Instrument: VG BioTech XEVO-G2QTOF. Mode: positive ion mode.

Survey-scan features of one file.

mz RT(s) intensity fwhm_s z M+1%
344.086 90 4.0e2 4 - -
245.942 90 1.9e2 4 - -
393.991 91 3.0e2 4 - -
172.094 91 2.3e2 4 - -
215.010 91 1.4e2 3 - -
158.016 91 1.1e2 3 - -
141.956 93 4.2e2 3 - -
229.149 93 2.0e2 3 - -
200.165 93 1.8e2 5 - -
193.034 93 1.2e2 3 - -
215.137 93 1.2e2 3 - -
241.153 93 2.2e2 3 - -
158.045 93 1.6e2 3 - -
144.066 93 1.2e2 4 - -
215.018 94 2.4e2 1 - -
206.012 94 3.7e2 2 - -
113.963 94 3.2e2 1 - -
277.066 94 1.4e2 2 - -
215.133 94 1.2e2 3 - -
130.021 94 1.5e2 2 - -
96.960 94 1.6e2 1 - -
184.985 94 1.6e2 8 - -
381.078 94 1.2e2 1 - -
241.157 94 3.1e2 6 - -
143.958 94 1.7e2 1 - -
263.956 95 4.3e2 2 - -
135.945 95 1.2e2 2 - -
127.039 95 2.1e2 2 - -
160.107 95 2.0e2 1 - -
155.036 95 1.1e2 3 - -
256.130 95 1.8e2 1 - -
120.064 95 2.0e2 2 - -
335.949 95 1.9e2 1 - -
98.984 96 1.9e2 1 - -
178.088 96 1.9e2 1 - -
335.942 96 2.6e2 1 - -
165.055 96 1.5e2 1 - -
147.075 96 1.2e2 3 - -
294.192 96 2.2e2 2 - -
188.091 96 3.4e2 4 - -
182.078 96 2.0e2 1 - -
147.027 96 1.8e2 4 - -
202.067 96 1.2e2 1 - -
206.007 97 2.0e2 3 - -
98.983 97 1.5e2 1 - -
223.064 97 1.3e2 1 - -
206.017 97 1.6e2 2 - -
147.031 97 1.5e2 1 - -
151.034 97 1.3e2 1 - -
169.975 97 1.3e2 2 - -
157.017 97 3.0e2 2 - -
291.950 97 2.0e2 0 - -
142.125 97 1.2e2 3 - -
163.059 97 1.2e2 2 - -
198.148 97 3.2e2 3 - -
345.091 97 1.8e2 1 - -
143.956 97 1.7e2 2 - -
182.987 97 1.4e2 1 - -
201.041 97 1.1e2 3 - -
229.153 97 4.3e2 1 - -
127.039 97 2.0e2 4 - -
345.096 97 1.8e2 1 - -
277.071 97 1.2e2 1 - -
130.968 98 4.0e2 1 - -
156.966 98 1.3e2 1 - -
159.966 98 1.2e2 1 - -
308.092 98 3.2e2 1 - -
206.011 98 2.0e2 1 - -
188.094 98 2.2e2 1 - -
186.955 98 2.0e2 1 - -
277.064 98 1.4e2 1 - -
332.130 98 1.4e2 2 - -
263.949 98 1.3e2 1 - -
346.124 98 2.1e2 1 - -
229.154 99 3.5e2 2 - -
263.959 99 1.7e2 1 - -
242.066 99 1.4e2 3 - -
167.069 99 1.1e2 2 - -
148.059 99 1.8e2 2 - -
178.082 99 1.2e2 2 - -
198.143 99 2.5e2 2 - -
85.027 99 1.4e2 0 - -
155.031 99 1.7e2 1 - -
178.088 99 1.3e2 2 - -
188.086 99 1.8e2 1 - -
155.037 99 1.6e2 1 - -
202.143 100 1.5e2 1 - -
184.983 100 1.1e2 1 - -
130.052 100 2.4e2 1 - -
186.958 100 1.8e2 3 - -
167.073 100 1.3e2 1 - -
111.006 100 2.1e2 1 - -
381.081 100 1.7e2 1 - -
156.966 100 1.6e2 1 - -
130.960 100 1.5e2 1 - -
130.968 100 2.4e2 1 - -
98.983 100 1.7e2 2 - -
242.155 100 1.5e2 1 - -
109.026 101 1.1e2 1 - -
202.948 101 4.0e2 1 - -
335.945 101 1.4e2 1 - -
85.029 101 1.6e2 1 - -
158.118 101 1.3e2 2 - -
128.950 101 4.1e2 13 - -
143.959 101 2.0e2 3 - -
145.047 101 1.4e2 2 - -
153.124 101 1.2e2 1 - -
201.039 101 1.1e2 1 - -
186.075 101 1.3e2 1 - -
345.096 102 2.0e2 1 - -
96.960 102 1.6e2 2 - -
127.042 102 1.2e2 1 - -
110.007 102 1.7e2 3 - -
227.140 102 1.3e2 2 - -
113.964 102 2.0e2 4 - -
139.040 102 1.3e2 1 - -
114.973 102 1.1e2 6 - -
202.150 102 1.4e2 1 - -
241.151 102 3.4e2 2 - -
292.022 102 1.4e2 1 - -
147.029 102 1.1e2 9 - -
148.058 102 1.5e2 1 - -
97.030 102 1.1e2 2 - -
382.025 103 1.7e2 3 - -
169.977 103 1.4e2 1 - -
182.986 103 1.4e2 3 - -
166.056 103 1.2e2 2 - -
153.056 103 1.1e2 3 - -
184.983 103 1.6e2 4 - -
223.065 103 1.6e2 3 - -
186.956 103 2.1e2 1 - -
202.143 103 2.7e2 5 - -
153.127 103 1.4e2 3 - -
157.013 103 1.1e2 6 - -
277.071 103 3.6e2 4 - -
158.082 103 1.2e2 5 - -
182.982 105 2.4e2 2 - -
308.090 105 3.6e2 7 - -
127.039 105 2.0e2 7 - -
145.051 105 1.9e2 4 - -
259.060 105 1.2e2 5 - -
277.067 106 3.5e2 8 - -
242.068 106 2.4e2 6 - -
293.027 106 1.6e2 3 - -
151.034 106 1.6e2 6 - -
277.079 106 3.3e2 4 - -
123.043 106 1.8e2 6 - -
158.115 106 1.6e2 6 - -
101.022 107 2.0e2 4 - -
166.072 107 1.8e2 5 - -
170.045 107 3.7e2 5 - -
227.140 107 3.0e2 3 - -
183.090 107 1.8e2 4 - -
200.051 107 1.3e2 6 - -
153.055 107 1.2e2 8 - -
188.094 107 1.2e2 4 - -
130.051 107 1.2e2 6 - -
171.028 108 1.4e2 4 - -
122.066 108 3.7e2 3 - -
183.083 108 2.7e2 2 - -
209.126 108 1.9e2 4 - -
169.981 108 1.3e2 3 - -
179.047 108 1.2e2 5 - -
142.123 109 3.3e2 3 - -
174.075 109 2.5e2 5 - -
129.016 109 2.2e2 3 - -
130.087 109 1.7e2 5 - -
230.154 109 1.5e2 2 - -
228.124 109 1.2e2 6 - -
188.056 109 1.2e2 5 - -
156.139 109 1.1e2 4 - -
206.082 109 1.6e2 4 - -
244.086 109 1.5e2 3 - -
215.136 109 1.3e2 3 - -
130.047 109 1.2e2 5 - -
182.987 110 2.0e2 3 - -
158.078 110 1.7e2 2 - -
142.048 110 1.7e2 3 - -
179.068 110 1.7e2 2 - -
200.161 111 4.0e2 4 - -
169.978 111 2.6e2 9 - -
318.121 111 1.7e2 3 - -
226.073 111 1.5e2 5 - -
156.068 111 1.3e2 7 - -
353.157 111 1.2e2 5 - -
385.085 111 2.8e2 3 - -
322.095 111 1.7e2 5 - -
227.133 111 1.6e2 7 - -
148.059 111 1.5e2 7 - -
146.060 112 2.7e2 4 - -
227.089 112 1.4e2 7 - -
154.052 113 2.2e2 4 - -
154.047 114 2.6e2 3 - -
212.092 114 1.9e2 4 - -
151.037 114 1.5e2 3 - -
186.954 114 1.8e2 8 - -
171.992 114 1.7e2 15 - -
269.148 114 1.7e2 3 - -
98.982 114 1.2e2 1 - -
143.035 114 2.2e2 2 - -
